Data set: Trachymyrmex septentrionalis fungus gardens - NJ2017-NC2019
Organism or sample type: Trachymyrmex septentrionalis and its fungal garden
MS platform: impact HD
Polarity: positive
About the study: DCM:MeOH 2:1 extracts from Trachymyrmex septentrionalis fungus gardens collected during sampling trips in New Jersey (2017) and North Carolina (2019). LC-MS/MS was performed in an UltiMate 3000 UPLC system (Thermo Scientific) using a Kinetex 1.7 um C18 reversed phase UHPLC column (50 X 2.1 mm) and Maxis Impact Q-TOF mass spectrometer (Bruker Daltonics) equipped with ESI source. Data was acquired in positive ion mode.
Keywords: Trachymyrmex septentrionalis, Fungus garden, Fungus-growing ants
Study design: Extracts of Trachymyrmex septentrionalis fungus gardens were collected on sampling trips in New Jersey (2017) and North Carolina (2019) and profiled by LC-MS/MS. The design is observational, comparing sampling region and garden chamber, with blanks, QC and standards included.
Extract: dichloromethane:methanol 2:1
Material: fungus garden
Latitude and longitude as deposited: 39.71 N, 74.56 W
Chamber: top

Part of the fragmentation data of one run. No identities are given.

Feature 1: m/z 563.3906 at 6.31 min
```text
(109.0738, 3);
(124.0246, 4);
(165.0679, 19);
(207.0818, 27);
(207.1181, 100);
(208.1206, 15);
(247.1146, 5);
(249.1327, 13);
(251.1120, 22);
(252.1146, 7);
(253.0879, 4);
(266.1304, 3);
(267.1423, 15);
(337.2277, 5);
(492.2158, 3);
(503.2422, 15);
(504.2437, 6);
(521.2520, 11);
(522.2524, 4);
(537.2482, 5);
(561.4066, 5);
(563.3875, 7)
```

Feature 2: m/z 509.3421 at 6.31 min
```text
(95.0551, 10);
(109.0743, 19);
(133.0791, 7);
(135.0937, 12);
(150.0761, 8);
(155.0845, 10);
(159.0964, 7);
(207.0812, 100);
(208.0821, 12);
(225.0916, 8);
(229.1286, 14);
(256.2491, 24);
(257.2531, 7);
(283.2523, 23);
(337.2641, 9);
(411.3574, 24);
(465.2969, 12);
(491.3755, 7);
(506.3536, 11);
(507.2643, 9);
(507.2995, 9);
(507.3579, 19)
```

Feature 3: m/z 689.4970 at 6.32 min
```text
(109.0738, 2);
(184.0530, 3);
(207.0807, 1);
(319.2137, 3);
(335.2099, 12);
(336.2152, 2);
(375.1739, 1);
(375.2448, 2);
(377.2571, 1);
(391.2386, 7);
(392.2401, 1);
(526.4459, 1);
(559.3585, 1);
(560.3624, 3);
(561.3697, 3);
(573.3854, 1);
(574.3795, 2);
(575.3903, 2);
(685.4753, 1);
(686.4685, 18);
(687.4819, 40);
(689.4970, 100)
```

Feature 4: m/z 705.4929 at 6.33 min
```text
(184.0540, 79);
(211.0400, 8);
(323.1364, 12);
(335.2101, 22);
(379.1666, 13);
(391.2386, 17);
(407.2348, 7);
(463.2608, 31);
(464.2660, 7);
(477.2776, 6);
(505.3134, 7);
(533.3448, 8);
(561.3729, 6);
(563.3558, 8);
(575.3545, 100);
(576.3577, 36);
(577.3657, 13);
(603.3849, 6);
(687.4838, 17);
(688.4827, 8);
(703.4751, 21);
(705.4928, 74)
```

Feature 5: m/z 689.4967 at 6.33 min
```text
(109.0737, 1);
(184.0535, 2);
(207.0829, 1);
(319.2161, 1);
(321.2293, 1);
(333.1955, 1);
(335.2107, 9);
(336.2132, 2);
(377.2528, 1);
(391.2377, 7);
(392.2432, 2);
(517.3484, 1);
(549.3740, 1);
(560.3643, 2);
(561.3690, 1);
(574.3790, 1);
(575.3862, 2);
(589.4041, 1);
(685.4668, 1);
(686.4680, 11);
(687.4804, 28);
(689.4970, 100)
```

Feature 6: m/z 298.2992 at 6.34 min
```text
(88.0449, 3);
(89.0474, 1);
(100.0460, 1);
(102.0653, 2);
(116.0802, 2);
(130.0973, 5);
(134.0715, 1);
(144.1169, 2);
(158.1314, 3);
(200.1838, 2);
(238.2383, 1);
(254.2706, 1);
(256.2493, 31);
(257.2546, 5);
(283.0163, 1);
(296.2315, 1);
(296.2846, 2);
(298.2988, 100)
```

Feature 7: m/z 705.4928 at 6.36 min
```text
(184.0540, 56);
(211.0413, 5);
(267.1073, 4);
(323.1359, 5);
(335.2104, 18);
(379.1659, 8);
(391.2391, 10);
(433.2532, 4);
(463.2625, 18);
(464.2675, 5);
(505.3093, 4);
(533.3427, 4);
(561.3754, 5);
(563.3533, 5);
(575.3553, 100);
(576.3583, 37);
(577.3651, 12);
(687.4846, 12);
(688.4873, 5);
(702.4656, 5);
(703.4768, 18);
(705.4922, 54)
```

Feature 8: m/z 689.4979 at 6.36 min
```text
(121.0761, 1);
(155.0839, 1);
(184.0535, 2);
(207.0811, 1);
(227.1134, 1);
(229.1299, 1);
(319.2168, 1);
(321.2255, 1);
(335.2108, 9);
(336.2136, 2);
(375.2431, 1);
(377.2592, 2);
(391.2381, 8);
(392.2402, 2);
(549.3704, 1);
(559.3572, 1);
(560.3611, 1);
(575.3941, 1);
(589.4069, 1);
(686.4714, 4);
(687.4813, 20);
(689.4972, 100)
```

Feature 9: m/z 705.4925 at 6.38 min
```text
(184.0539, 58);
(267.1078, 3);
(335.2100, 10);
(379.1674, 3);
(391.2384, 7);
(407.2364, 3);
(463.2628, 12);
(477.2800, 3);
(505.3094, 4);
(547.3568, 7);
(549.3763, 4);
(561.3758, 6);
(563.3527, 4);
(575.3552, 100);
(576.3577, 37);
(577.3650, 10);
(605.4026, 9);
(606.4064, 4);
(687.4804, 10);
(688.4825, 4);
(703.4763, 25);
(705.4932, 42)
```

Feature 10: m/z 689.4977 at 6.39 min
```text
(109.0739, 1);
(184.0538, 2);
(319.2135, 3);
(321.2317, 1);
(333.1927, 1);
(335.2100, 9);
(336.2142, 2);
(375.2401, 1);
(377.2605, 1);
(391.2386, 8);
(392.2431, 1);
(575.3928, 1);
(686.4731, 2);
(687.4818, 48);
(689.4976, 100)
```

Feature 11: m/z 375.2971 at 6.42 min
```text
(157.0788, 29);
(159.0951, 9);
(182.0896, 7);
(183.0988, 9);
(195.0995, 27);
(196.1047, 8);
(197.1142, 8);
(207.1010, 10);
(208.1085, 14);
(209.1145, 28);
(211.1301, 24);
(221.1156, 10);
(222.1219, 9);
(223.1310, 27);
(234.1251, 17);
(235.1328, 45);
(236.1387, 20);
(249.1493, 81);
(250.1563, 59);
(251.1647, 42);
(252.1697, 7);
(375.2969, 100)
```

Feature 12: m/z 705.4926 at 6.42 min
```text
(184.0538, 100);
(185.0572, 7);
(211.0414, 5);
(251.1119, 8);
(307.1392, 6);
(463.2629, 8);
(487.2583, 5);
(531.3661, 12);
(542.4419, 12);
(547.3597, 12);
(549.3729, 14);
(559.3572, 13);
(573.3365, 8);
(575.3537, 57);
(576.3583, 22);
(577.3665, 16);
(605.4020, 48);
(606.4073, 18);
(615.3873, 8);
(702.4645, 7);
(703.4762, 57);
(705.4919, 43)
```

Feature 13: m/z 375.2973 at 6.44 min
```text
(69.0367, 10);
(157.0793, 40);
(159.0946, 11);
(193.0822, 12);
(195.0989, 30);
(197.1158, 11);
(207.0998, 23);
(208.1069, 17);
(209.1152, 54);
(210.1191, 20);
(211.1311, 12);
(221.1157, 15);
(222.1240, 14);
(223.1314, 33);
(234.1251, 21);
(235.1328, 63);
(236.1393, 18);
(249.1495, 83);
(250.1564, 82);
(251.1638, 54);
(252.1662, 14);
(375.2970, 100)
```

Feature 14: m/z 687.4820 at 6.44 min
```text
(184.0535, 1);
(282.2664, 1);
(319.2160, 6);
(320.2171, 1);
(331.1773, 1);
(333.1937, 1);
(335.2096, 4);
(375.2445, 3);
(391.2406, 5);
(392.2426, 1);
(447.2666, 2);
(547.3591, 1);
(559.3583, 3);
(560.3608, 1);
(573.3810, 1);
(587.3893, 1);
(599.3911, 4);
(600.3954, 1);
(669.4671, 2);
(684.4597, 1);
(685.4655, 9);
(687.4821, 100)
```

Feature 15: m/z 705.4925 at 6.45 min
```text
(184.0538, 100);
(251.1111, 7);
(307.1388, 7);
(319.2134, 7);
(531.3643, 9);
(542.4387, 16);
(545.3435, 9);
(549.3749, 34);
(550.3786, 14);
(559.3622, 10);
(573.3398, 11);
(575.3528, 13);
(576.3574, 6);
(577.3685, 11);
(578.3749, 6);
(603.3874, 14);
(604.3890, 7);
(605.4014, 46);
(606.4067, 19);
(702.4686, 14);
(703.4764, 50);
(705.4963, 28)
```

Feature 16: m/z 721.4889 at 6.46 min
```text
(138.0054, 20);
(184.0529, 23);
(259.1558, 41);
(274.2413, 21);
(295.1382, 30);
(323.1365, 25);
(423.2310, 23);
(435.2298, 100);
(436.2320, 22);
(491.2588, 86);
(492.2617, 29);
(547.3597, 24);
(549.3723, 68);
(550.3754, 29);
(565.3669, 20);
(589.3337, 40);
(591.3469, 24);
(603.3806, 18);
(605.4001, 20);
(718.5002, 20);
(719.5031, 72);
(721.4972, 50)
```

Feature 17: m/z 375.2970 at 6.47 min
```text
(107.0575, 12);
(157.0784, 47);
(181.0819, 15);
(195.0990, 27);
(197.1142, 13);
(207.0988, 17);
(208.1062, 14);
(209.1146, 27);
(210.1191, 11);
(211.1300, 15);
(221.1163, 19);
(222.1231, 16);
(223.1329, 27);
(234.1225, 15);
(235.1327, 58);
(236.1370, 10);
(237.1468, 11);
(249.1483, 68);
(250.1557, 70);
(251.1653, 46);
(252.1656, 14);
(375.2964, 100)
```

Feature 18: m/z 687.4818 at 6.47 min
```text
(184.0540, 3);
(289.1298, 1);
(317.2004, 1);
(319.2141, 5);
(331.1773, 3);
(333.1936, 1);
(335.2086, 4);
(375.2439, 3);
(391.2380, 5);
(392.2423, 2);
(447.2667, 1);
(547.3552, 2);
(559.3592, 5);
(560.3651, 2);
(561.3624, 2);
(573.3727, 1);
(587.3891, 1);
(597.3728, 2);
(599.3912, 2);
(684.4520, 2);
(685.4653, 12);
(687.4825, 100)
```

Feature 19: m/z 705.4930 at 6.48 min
```text
(184.0539, 100);
(185.0569, 7);
(251.1121, 7);
(319.2148, 8);
(321.2290, 7);
(449.2822, 6);
(542.4435, 16);
(545.3432, 10);
(547.3584, 10);
(549.3752, 54);
(550.3795, 18);
(551.3823, 6);
(573.3409, 15);
(575.3495, 9);
(577.3709, 19);
(603.3859, 31);
(604.3897, 13);
(605.4005, 32);
(606.4017, 11);
(702.4681, 17);
(703.4767, 38);
(705.4922, 27)
```

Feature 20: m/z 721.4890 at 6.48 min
```text
(95.0564, 15);
(184.0543, 29);
(211.0412, 23);
(251.1110, 16);
(259.1550, 40);
(295.1398, 84);
(319.2121, 20);
(323.1353, 20);
(435.2296, 100);
(436.2326, 33);
(437.2426, 14);
(453.2419, 21);
(491.2572, 47);
(492.2593, 16);
(547.3561, 28);
(549.3737, 97);
(550.3792, 28);
(591.3530, 31);
(603.3842, 23);
(718.4952, 17);
(719.5048, 76);
(721.4994, 42)
```

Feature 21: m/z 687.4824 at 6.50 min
```text
(109.0740, 4);
(184.0527, 4);
(277.2008, 3);
(317.2014, 6);
(319.2151, 9);
(331.1794, 6);
(335.2086, 4);
(375.2457, 4);
(389.2248, 4);
(391.2393, 4);
(393.2511, 3);
(409.2526, 2);
(445.2468, 3);
(557.3467, 3);
(559.3541, 11);
(560.3599, 3);
(597.3777, 8);
(598.3759, 3);
(667.4518, 3);
(684.4544, 6);
(685.4656, 31);
(687.4815, 100)
```

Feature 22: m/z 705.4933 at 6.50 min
```text
(184.0541, 100);
(185.0565, 8);
(211.0419, 6);
(307.1400, 6);
(319.2146, 9);
(375.2441, 7);
(540.4556, 6);
(542.4410, 8);
(547.3610, 16);
(548.3622, 6);
(549.3757, 35);
(550.3764, 13);
(573.3389, 9);
(575.3502, 7);
(577.3715, 20);
(585.3721, 6);
(603.3873, 47);
(604.3898, 15);
(605.4012, 15);
(702.4698, 11);
(703.4764, 27);
(705.4917, 21)
```

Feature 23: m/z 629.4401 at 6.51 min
```text
(207.0823, 43);
(221.0980, 23);
(247.1153, 17);
(273.1703, 25);
(277.2017, 16);
(279.2198, 18);
(317.1988, 68);
(318.2044, 22);
(319.2143, 43);
(333.1952, 35);
(335.2080, 48);
(351.2049, 15);
(355.0650, 15);
(499.3008, 14);
(501.3134, 81);
(502.3184, 31);
(503.3275, 17);
(541.3469, 59);
(542.3495, 20);
(613.4351, 17);
(627.4102, 16);
(629.4370, 100)
```

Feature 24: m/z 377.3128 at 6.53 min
```text
(81.0383, 8);
(93.0394, 8);
(109.0747, 7);
(123.0908, 6);
(135.0913, 7);
(142.0523, 9);
(143.0642, 6);
(149.1099, 8);
(155.0619, 6);
(157.0792, 100);
(158.0840, 14);
(159.0948, 51);
(171.0940, 7);
(183.0947, 5);
(195.0982, 8);
(209.1149, 9);
(211.1292, 6);
(237.1474, 13);
(251.1666, 16);
(252.1726, 13);
(253.1773, 8);
(377.3120, 48)
```

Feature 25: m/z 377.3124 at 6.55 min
```text
(69.0375, 7);
(81.0385, 7);
(107.0591, 7);
(121.0756, 7);
(135.0910, 6);
(142.0539, 13);
(149.1097, 11);
(155.0635, 7);
(157.0792, 100);
(158.0829, 13);
(159.0947, 48);
(160.0990, 7);
(171.0974, 8);
(183.0974, 11);
(197.1134, 12);
(199.1309, 6);
(211.1310, 7);
(237.1478, 9);
(251.1621, 10);
(252.1726, 9);
(253.1776, 7);
(377.3120, 59)
```

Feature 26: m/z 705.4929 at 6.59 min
```text
(184.0534, 100);
(207.0824, 16);
(211.0412, 18);
(351.1704, 15);
(423.2286, 28);
(435.2311, 21);
(447.2326, 16);
(463.2618, 75);
(464.2652, 16);
(487.2636, 44);
(547.3584, 65);
(548.3642, 22);
(557.3436, 27);
(575.3539, 62);
(576.3544, 25);
(577.3688, 58);
(578.3751, 18);
(617.4019, 63);
(618.4052, 23);
(702.4993, 25);
(703.4819, 34);
(705.4896, 28)
```

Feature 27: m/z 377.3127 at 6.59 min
```text
(69.0352, 8);
(93.0400, 9);
(142.0544, 10);
(143.0627, 8);
(157.0791, 100);
(158.0826, 19);
(159.0956, 58);
(171.0952, 9);
(183.0952, 10);
(185.1127, 9);
(195.1005, 12);
(197.1138, 16);
(199.1295, 9);
(211.1320, 12);
(237.1467, 11);
(251.0681, 13);
(251.1624, 11);
(252.1714, 22);
(253.1776, 14);
(308.1436, 8);
(375.2999, 8);
(377.3133, 73)
```

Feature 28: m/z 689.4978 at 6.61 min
```text
(319.2151, 14);
(321.2288, 6);
(375.2447, 11);
(391.2375, 13);
(434.2583, 10);
(447.2638, 13);
(449.2823, 10);
(461.2840, 6);
(505.3465, 6);
(517.3469, 8);
(535.3551, 9);
(549.3703, 6);
(559.3586, 59);
(560.3621, 21);
(561.3740, 15);
(601.4069, 34);
(602.4103, 13);
(671.4872, 23);
(672.4913, 11);
(686.4666, 12);
(687.4789, 33);
(689.4973, 100)
```

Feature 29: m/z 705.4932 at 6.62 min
```text
(184.0538, 100);
(207.0820, 14);
(335.1365, 17);
(423.2303, 32);
(435.2312, 27);
(447.2311, 83);
(448.2322, 18);
(463.2618, 53);
(487.2626, 38);
(488.2656, 15);
(547.3594, 20);
(557.3441, 25);
(558.3478, 14);
(563.3546, 15);
(575.3512, 51);
(576.3567, 25);
(577.3682, 77);
(578.3693, 25);
(617.3998, 24);
(702.4960, 36);
(703.4894, 34);
(705.4878, 39)
```

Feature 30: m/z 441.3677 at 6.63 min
```text
(95.0561, 4);
(107.0580, 3);
(109.0737, 4);
(121.0752, 5);
(123.0911, 3);
(133.0772, 3);
(135.0925, 6);
(137.1079, 4);
(147.0938, 3);
(149.0730, 7);
(159.0951, 3);
(175.1275, 3);
(177.1430, 4);
(189.1443, 5);
(191.1604, 4);
(233.1740, 6);
(235.1545, 4);
(287.2256, 13);
(288.2289, 3);
(423.3565, 3);
(439.3523, 9);
(441.3676, 100)
```

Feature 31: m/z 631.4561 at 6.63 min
```text
(207.0820, 64);
(221.0988, 81);
(233.0989, 26);
(261.1332, 19);
(263.1120, 23);
(305.1257, 24);
(317.1976, 73);
(318.2017, 14);
(319.2136, 30);
(333.1934, 24);
(334.2005, 15);
(335.2100, 26);
(337.2254, 14);
(389.2223, 26);
(501.3156, 100);
(502.3197, 33);
(503.3293, 20);
(529.3477, 12);
(613.4443, 19);
(613.4788, 16);
(629.4388, 17);
(631.4541, 79)
```

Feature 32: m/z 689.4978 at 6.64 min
```text
(211.0404, 11);
(319.2142, 18);
(375.2433, 7);
(391.2430, 6);
(434.2603, 7);
(447.2695, 14);
(449.2801, 8);
(557.3419, 7);
(559.3582, 87);
(560.3627, 30);
(561.3729, 44);
(562.3772, 14);
(599.3922, 21);
(600.3903, 7);
(601.4052, 22);
(602.4124, 9);
(669.4708, 10);
(671.4856, 20);
(672.4886, 9);
(686.4642, 14);
(687.4810, 47);
(689.4971, 100)
```

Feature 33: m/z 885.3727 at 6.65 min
```text
(91.0238, 10);
(119.0597, 58);
(120.0632, 8);
(377.0495, 11);
(441.3679, 37);
(442.3726, 20);
(495.1323, 8);
(515.2429, 8);
(575.2655, 23);
(576.2712, 8);
(649.2109, 25);
(650.2163, 11);
(689.2447, 31);
(690.2484, 13);
(767.2921, 59);
(768.2946, 30);
(769.2971, 8);
(807.3250, 40);
(808.3251, 22);
(809.3324, 8);
(883.5938, 17);
(885.3708, 100)
```

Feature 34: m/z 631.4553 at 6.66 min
```text
(207.0815, 40);
(221.0980, 21);
(233.0992, 16);
(261.1320, 13);
(263.1111, 6);
(291.1083, 6);
(305.1241, 11);
(317.1987, 55);
(318.2028, 12);
(319.1417, 8);
(319.2130, 15);
(333.1926, 12);
(335.2090, 8);
(337.2265, 10);
(375.2054, 9);
(389.2233, 12);
(501.3155, 100);
(502.3188, 31);
(503.3255, 10);
(505.3480, 7);
(613.4426, 14);
(631.4540, 44)
```

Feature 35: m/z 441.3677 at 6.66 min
```text
(95.0564, 5);
(109.0738, 5);
(121.0748, 6);
(123.0908, 4);
(133.0768, 5);
(135.0932, 6);
(137.1083, 6);
(147.0934, 4);
(149.0730, 8);
(149.1098, 4);
(173.1122, 3);
(175.1267, 4);
(177.1074, 5);
(189.1442, 7);
(191.1606, 4);
(215.1626, 3);
(233.1756, 8);
(287.2244, 11);
(301.2025, 3);
(421.3396, 4);
(439.3517, 100);
(441.3654, 40)
```

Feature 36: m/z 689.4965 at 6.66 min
```text
(317.1980, 14);
(319.2147, 24);
(375.2436, 11);
(391.2406, 11);
(417.2546, 10);
(445.2496, 12);
(447.2657, 21);
(547.3578, 11);
(557.3433, 37);
(558.3486, 14);
(559.3585, 70);
(560.3629, 26);
(561.3737, 36);
(562.3791, 12);
(599.3919, 61);
(600.3923, 17);
(669.4682, 22);
(670.4764, 10);
(671.4859, 10);
(686.4619, 12);
(687.4797, 78);
(689.4971, 100)
```

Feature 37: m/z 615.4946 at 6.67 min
```text
(81.0387, 8);
(95.0577, 13);
(107.0585, 8);
(133.0767, 9);
(135.0918, 10);
(145.0778, 7);
(161.1115, 7);
(263.1485, 10);
(317.1983, 100);
(318.2025, 30);
(319.2129, 56);
(320.2184, 9);
(321.2298, 92);
(322.2342, 13);
(323.1715, 8);
(335.2078, 15);
(503.4009, 10);
(523.4492, 14);
(597.4490, 28);
(598.4515, 10);
(612.4288, 13);
(613.4434, 75)
```

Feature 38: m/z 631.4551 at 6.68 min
```text
(207.0815, 32);
(208.0862, 5);
(221.0984, 9);
(233.0992, 10);
(261.1326, 9);
(291.1065, 4);
(305.1255, 12);
(317.1981, 46);
(318.2015, 9);
(319.1420, 5);
(319.2135, 13);
(333.1936, 9);
(335.2091, 5);
(337.2258, 7);
(389.2228, 10);
(501.3148, 100);
(502.3182, 31);
(503.3243, 8);
(505.3439, 5);
(613.4443, 10);
(614.4498, 5);
(631.4541, 32)
```

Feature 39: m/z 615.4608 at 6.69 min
```text
(95.0559, 2);
(97.0724, 2);
(119.0583, 2);
(135.0928, 2);
(263.1486, 3);
(303.2179, 2);
(307.1428, 1);
(317.1975, 34);
(318.2020, 7);
(319.2128, 15);
(320.2169, 2);
(321.2295, 28);
(322.2341, 5);
(335.2101, 4);
(337.2254, 2);
(443.3484, 1);
(523.4456, 2);
(597.4483, 10);
(598.4554, 3);
(601.4827, 2);
(613.4444, 19);
(615.4589, 100)
```

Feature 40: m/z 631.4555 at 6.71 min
```text
(179.1237, 6);
(207.0821, 31);
(221.0979, 5);
(261.1311, 10);
(277.2032, 8);
(305.1241, 13);
(317.1984, 38);
(318.2022, 7);
(319.2146, 30);
(320.2189, 5);
(333.1933, 9);
(335.2081, 6);
(337.2249, 7);
(337.2639, 7);
(389.2225, 11);
(501.3155, 100);
(502.3187, 33);
(503.3303, 19);
(505.3441, 7);
(613.4454, 11);
(614.4461, 5);
(631.4553, 29)
```

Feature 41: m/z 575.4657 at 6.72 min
```text
(81.0381, 17);
(93.0395, 15);
(107.0578, 18);
(109.0734, 23);
(121.0754, 18);
(123.0907, 20);
(133.0769, 19);
(135.0928, 19);
(137.0724, 14);
(139.0878, 19);
(147.0930, 14);
(149.1097, 22);
(151.0909, 13);
(161.1103, 22);
(163.1263, 13);
(245.2123, 20);
(263.2224, 24);
(277.2030, 100);
(278.2058, 29);
(279.2189, 13);
(295.2154, 93);
(296.2164, 20)
```

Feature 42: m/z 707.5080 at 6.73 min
```text
(138.0042, 15);
(184.0545, 40);
(198.0323, 16);
(211.0395, 25);
(223.1131, 24);
(253.0891, 14);
(311.1353, 31);
(335.1384, 17);
(423.2296, 54);
(424.2307, 17);
(435.2278, 17);
(435.2674, 29);
(447.2293, 25);
(504.3759, 26);
(519.3602, 15);
(559.3597, 34);
(560.3629, 15);
(577.3698, 100);
(578.3716, 41);
(704.5176, 61);
(705.5187, 24);
(707.5063, 81)
```

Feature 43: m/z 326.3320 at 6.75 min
```text
(88.0440, 2);
(102.0630, 2);
(116.0808, 2);
(130.0977, 2);
(144.1165, 3);
(158.1327, 1);
(172.1476, 1);
(200.1822, 1);
(284.2831, 23);
(285.2873, 3);
(324.3145, 2);
(326.3322, 100)
```

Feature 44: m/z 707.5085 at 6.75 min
```text
(184.0536, 14);
(207.0825, 13);
(211.0405, 16);
(263.1113, 14);
(311.1336, 17);
(322.1284, 15);
(335.1372, 15);
(405.2180, 13);
(423.2294, 53);
(424.2329, 13);
(435.2321, 20);
(435.2637, 16);
(447.2310, 46);
(448.2339, 14);
(504.3745, 18);
(559.3584, 37);
(560.3618, 14);
(577.3699, 100);
(578.3729, 40);
(704.5173, 43);
(705.5193, 14);
(707.5057, 68)
```

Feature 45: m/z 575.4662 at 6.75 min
```text
(81.0387, 14);
(93.0408, 18);
(95.0561, 15);
(101.0423, 20);
(105.0417, 14);
(107.0570, 13);
(109.0738, 27);
(121.0749, 26);
(123.0908, 18);
(133.0760, 22);
(135.0933, 20);
(147.0940, 22);
(149.1096, 14);
(151.0889, 14);
(179.1233, 13);
(183.1181, 18);
(263.2228, 27);
(277.2037, 100);
(278.2076, 14);
(279.2177, 26);
(295.2151, 90);
(296.2182, 20)
```

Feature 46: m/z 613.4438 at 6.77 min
```text
(279.2206, 3);
(317.1975, 24);
(318.2028, 5);
(319.2141, 98);
(320.2173, 20);
(321.2291, 9);
(335.2096, 5);
(597.4460, 3);
(599.4684, 3);
(613.4439, 100)
```

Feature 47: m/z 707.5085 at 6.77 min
```text
(184.0535, 9);
(207.0815, 12);
(211.0406, 7);
(263.1111, 8);
(322.1299, 9);
(335.1389, 10);
(405.2185, 9);
(406.2249, 6);
(423.2284, 34);
(424.2317, 9);
(435.2296, 18);
(447.2304, 82);
(448.2348, 18);
(504.3751, 8);
(559.3595, 38);
(560.3598, 14);
(577.3701, 100);
(578.3724, 34);
(579.3770, 7);
(704.5168, 35);
(705.5159, 15);
(707.5081, 44)
```

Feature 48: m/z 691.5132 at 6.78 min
```text
(138.0051, 9);
(211.0406, 14);
(223.1138, 10);
(321.2289, 12);
(323.1366, 8);
(377.2597, 9);
(393.2532, 8);
(436.2740, 11);
(449.2823, 29);
(450.2878, 9);
(463.2986, 8);
(491.3295, 7);
(519.3626, 15);
(537.3741, 8);
(549.3761, 14);
(561.3742, 100);
(562.3786, 38);
(563.3793, 8);
(673.5012, 21);
(674.5039, 11);
(689.4933, 14);
(691.5128, 73)
```

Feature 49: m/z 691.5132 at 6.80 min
```text
(211.0404, 8);
(223.1146, 4);
(253.0911, 5);
(319.2135, 5);
(321.2293, 7);
(377.2566, 6);
(393.2536, 5);
(436.2753, 5);
(447.2656, 6);
(449.2819, 14);
(450.2867, 4);
(491.3311, 4);
(519.3645, 8);
(549.3739, 7);
(559.3581, 7);
(561.3752, 100);
(562.3776, 38);
(563.3832, 8);
(673.5009, 14);
(674.5071, 7);
(689.4954, 14);
(691.5129, 45)
```

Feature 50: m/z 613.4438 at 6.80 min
```text
(95.0556, 3);
(109.0738, 3);
(119.0598, 2);
(121.0751, 2);
(133.0768, 3);
(135.0921, 2);
(149.1092, 2);
(261.2072, 2);
(279.2201, 5);
(317.1982, 17);
(318.2026, 2);
(319.2146, 100);
(320.2172, 20);
(321.2282, 4);
(335.2113, 6);
(401.3741, 2);
(505.4212, 4);
(519.4062, 2);
(525.4643, 3);
(543.4747, 2);
(599.5022, 6);
(613.4440, 90)
```

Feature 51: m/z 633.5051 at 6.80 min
```text
(95.0566, 20);
(109.0735, 35);
(133.0768, 12);
(155.0848, 13);
(207.0818, 27);
(237.0943, 73);
(263.1120, 12);
(263.2246, 14);
(277.2029, 12);
(319.2140, 36);
(335.2086, 23);
(337.2645, 22);
(391.2363, 14);
(405.3658, 12);
(477.3535, 16);
(491.3686, 45);
(492.3732, 14);
(503.3313, 100);
(504.3354, 35);
(615.4665, 17);
(615.4963, 22);
(633.5032, 43)
```

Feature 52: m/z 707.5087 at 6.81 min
```text
(163.0910, 3);
(184.0540, 18);
(207.0820, 4);
(263.1104, 4);
(319.2122, 3);
(335.1356, 6);
(337.2302, 3);
(377.1845, 8);
(423.2319, 6);
(435.2306, 8);
(436.2401, 4);
(447.2307, 100);
(448.2347, 30);
(449.2339, 3);
(559.3583, 29);
(560.3613, 11);
(577.3690, 78);
(578.3718, 28);
(579.3774, 7);
(704.5162, 28);
(705.5218, 17);
(707.5091, 24)
```

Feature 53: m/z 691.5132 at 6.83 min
```text
(211.0406, 10);
(267.1067, 5);
(319.2148, 13);
(375.2428, 9);
(377.1866, 6);
(434.2586, 8);
(447.2670, 20);
(449.2824, 7);
(517.3482, 8);
(518.3546, 7);
(547.3583, 6);
(559.3592, 41);
(560.3622, 15);
(561.3749, 100);
(562.3781, 35);
(563.3788, 7);
(671.4882, 10);
(672.4908, 6);
(673.5033, 12);
(674.5057, 6);
(689.4971, 40);
(691.5110, 31)
```

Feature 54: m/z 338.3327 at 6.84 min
```text
(69.0370, 45);
(81.0387, 47);
(83.0547, 89);
(93.0402, 44);
(95.0562, 70);
(97.0357, 48);
(97.0721, 79);
(100.0470, 59);
(107.0583, 42);
(109.0736, 52);
(111.0530, 50);
(111.0897, 41);
(114.0644, 53);
(121.0749, 64);
(125.0703, 44);
(135.0926, 73);
(149.1095, 60);
(163.1266, 38);
(284.2825, 100);
(303.2921, 42);
(321.3067, 37);
(338.3325, 73)
```

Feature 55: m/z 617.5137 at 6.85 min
```text
(95.0565, 5);
(109.0735, 4);
(119.0591, 5);
(133.0768, 4);
(319.2140, 25);
(320.2182, 5);
(413.3711, 5);
(475.9898, 5);
(477.9849, 8);
(505.4213, 11);
(506.4255, 5);
(519.4069, 5);
(519.4363, 6);
(525.4633, 11);
(526.4664, 5);
(540.0035, 21);
(543.4775, 6);
(558.0154, 7);
(599.5013, 15);
(600.5071, 7);
(615.4592, 45);
(617.5118, 100)
```

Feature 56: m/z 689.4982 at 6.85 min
```text
(211.0408, 6);
(267.1059, 7);
(319.2144, 14);
(375.2426, 10);
(377.1857, 4);
(434.2571, 8);
(447.2666, 18);
(448.2694, 6);
(461.2833, 5);
(475.3009, 5);
(489.3172, 5);
(517.3464, 6);
(518.3519, 6);
(547.3581, 7);
(559.3587, 100);
(560.3625, 39);
(561.3738, 55);
(562.3780, 16);
(671.4870, 15);
(672.4911, 7);
(673.5002, 5);
(689.4981, 50)
```

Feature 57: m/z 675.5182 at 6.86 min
```text
(319.2135, 7);
(321.2295, 6);
(375.2435, 3);
(377.2586, 6);
(672.4949, 2);
(673.5021, 100);
(675.5167, 99)
```

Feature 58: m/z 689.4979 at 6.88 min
```text
(211.0417, 3);
(267.1070, 4);
(319.2146, 12);
(320.2185, 3);
(375.2424, 7);
(391.2355, 3);
(434.2574, 6);
(447.2674, 11);
(448.2710, 3);
(461.2836, 3);
(475.2989, 3);
(489.3125, 3);
(517.3474, 4);
(518.3512, 3);
(547.3578, 4);
(559.3594, 100);
(560.3615, 38);
(561.3672, 10);
(671.4857, 11);
(672.4916, 4);
(687.4764, 2);
(689.4971, 36)
```

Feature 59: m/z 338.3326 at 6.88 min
```text
(69.0364, 6);
(81.0385, 9);
(83.0546, 13);
(88.0467, 6);
(93.0402, 7);
(95.0569, 16);
(97.0376, 8);
(97.0725, 9);
(102.0653, 6);
(107.0577, 8);
(109.0737, 9);
(111.0908, 10);
(114.0636, 11);
(121.0748, 15);
(135.0909, 9);
(149.1087, 9);
(163.1262, 7);
(256.2506, 10);
(284.2827, 100);
(285.2841, 8);
(296.3182, 7);
(338.3311, 18)
```

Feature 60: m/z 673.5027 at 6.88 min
```text
(303.2157, 1);
(319.2146, 9);
(320.2169, 2);
(321.2294, 2);
(337.2654, 1);
(375.2419, 5);
(376.2460, 1);
(377.2594, 3);
(378.2609, 1);
(670.4740, 1);
(671.4866, 7);
(673.5024, 100)
```

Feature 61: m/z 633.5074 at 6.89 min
```text
(95.0566, 21);
(109.0736, 22);
(121.0754, 14);
(135.0927, 15);
(141.1047, 18);
(153.1050, 33);
(169.1380, 43);
(183.1185, 80);
(207.0806, 19);
(233.2119, 14);
(237.0950, 19);
(251.2225, 68);
(252.2274, 17);
(261.2080, 14);
(263.1121, 18);
(263.2242, 15);
(279.2200, 43);
(337.2644, 100);
(338.2667, 26);
(353.2596, 57);
(615.4978, 70);
(616.5016, 28)
```

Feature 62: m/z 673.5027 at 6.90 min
```text
(303.2174, 1);
(319.2141, 11);
(320.2181, 2);
(321.2279, 1);
(337.2664, 1);
(375.2430, 5);
(376.2462, 2);
(377.2568, 2);
(671.4868, 10);
(673.5020, 100)
```

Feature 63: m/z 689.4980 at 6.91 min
```text
(109.0736, 2);
(319.2164, 7);
(375.2446, 5);
(447.2662, 2);
(547.3581, 2);
(559.3586, 100);
(560.3622, 38);
(561.3658, 9);
(671.4858, 7);
(672.4872, 2);
(687.4835, 4);
(689.4971, 29)
```
